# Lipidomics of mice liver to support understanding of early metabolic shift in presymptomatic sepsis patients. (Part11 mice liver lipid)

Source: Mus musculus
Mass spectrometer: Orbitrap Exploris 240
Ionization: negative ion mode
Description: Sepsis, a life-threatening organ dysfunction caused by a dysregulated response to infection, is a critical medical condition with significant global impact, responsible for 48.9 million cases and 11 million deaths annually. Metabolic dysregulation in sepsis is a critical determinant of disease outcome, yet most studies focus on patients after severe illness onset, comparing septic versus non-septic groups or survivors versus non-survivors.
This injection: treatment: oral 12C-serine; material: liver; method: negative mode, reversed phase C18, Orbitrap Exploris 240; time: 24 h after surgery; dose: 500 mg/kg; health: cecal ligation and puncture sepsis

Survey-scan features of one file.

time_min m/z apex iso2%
7.15 776.544 3.2e6 11
7.19 1015.507 1.1e6 21
7.19 1083.494 4.8e5 22
7.19 1021.524 4.5e5 -
7.19 585.329 4.4e5 28
7.21 953.536 1.9e6 15
7.22 1001.518 4.3e5 19
7.24 885.549 5.1e7 16
7.24 231.932 4.7e5 -
7.25 202.079 2.1e6 -
7.29 762.508 6.3e7 13
7.29 826.560 4.3e7 14
7.29 830.495 2.4e6 -
7.29 491.359 4.5e5 -
7.30 832.501 4.1e5 -
7.30 860.474 3.9e5 22
7.31 892.465 1.3e6 -
7.31 816.531 6.1e5 -
7.32 894.547 1.8e6 18
7.33 831.498 1.2e6 -
7.33 956.517 9.7e5 18
7.36 960.452 4.9e5 -
7.36 898.482 4.8e5 31
7.40 256.955 1.4e6 -
7.42 210.950 1.6e6 -
7.42 304.914 4.4e5 -
7.43 299.002 5.9e5 -
7.46 920.563 8.5e5 16
7.46 982.533 4.1e5 -
7.47 852.575 9.1e6 15
7.47 747.518 1.3e6 11
7.47 918.482 7.1e5 17
7.48 856.510 1.1e6 15
7.49 788.523 1.7e7 15
7.49 810.528 4.7e6 14
7.49 861.550 3.1e6 14
7.49 834.190 5.7e5 38
7.49 789.144 5.3e5 -
7.50 580.494 5.3e5 -
7.51 743.139 8.9e6 54
7.51 817.156 7.6e5 56
7.52 833.189 6.1e5 -
7.53 744.562 4.0e5 -
7.54 803.196 5.9e5 55
7.56 202.079 1.5e6 -
7.56 203.087 4.9e5 -
7.60 802.560 1.2e8 13
7.61 667.141 3.8e6 47
7.61 932.518 2.2e6 -
7.61 595.101 1.6e6 40
7.61 806.571 5.9e5 -
7.61 713.147 5.8e5 -
7.61 742.535 4.9e5 -
7.64 792.531 1.5e6 37
7.64 933.520 1.2e6 -
7.64 714.147 3.7e5 27
7.65 870.547 4.1e6 14
7.65 1000.505 9.2e5 20
7.65 854.522 6.5e5 -
7.65 886.521 4.9e5 -
7.65 916.540 4.2e5 34
7.66 493.242 1.2e6 -
7.66 938.534 7.6e5 18
7.68 860.519 3.8e5 45
7.70 819.550 4.7e5 -
7.72 206.973 6.5e6 -
7.73 346.018 5.6e5 -
7.74 221.025 1.2e6 -
7.76 964.548 3.8e5 21
7.78 958.533 8.4e5 18
7.78 786.529 5.1e5 -
7.78 864.575 4.1e5 27
7.79 828.575 2.0e7 15
7.79 896.563 1.6e6 16
7.79 818.547 5.4e5 -
7.79 1026.520 4.6e5 -
7.82 249.978 2.3e6 -
7.82 235.926 1.4e6 -
7.82 239.949 1.1e6 -
7.82 225.897 7.0e5 -
7.82 215.868 5.2e5 -
7.82 231.932 4.7e5 -
7.83 831.585 6.4e5 -
7.84 743.138 4.0e5 -
7.85 738.507 3.8e7 11
7.85 806.495 2.6e6 14
7.85 868.465 1.5e6 16
7.85 874.482 6.3e5 16
7.85 1478.023 5.3e5 53
7.87 936.452 6.8e5 -
7.87 836.475 4.2e5 14
7.99 1032.091 1.0e6 66
7.99 1044.118 6.3e5 28
8.00 1030.093 8.0e5 -
8.01 1021.197 7.4e6 81
8.01 1071.179 4.8e5 75
8.02 943.203 1.8e6 44
8.02 1040.122 1.4e6 106
8.02 223.028 1.3e6 -
8.02 968.224 1.0e6 76
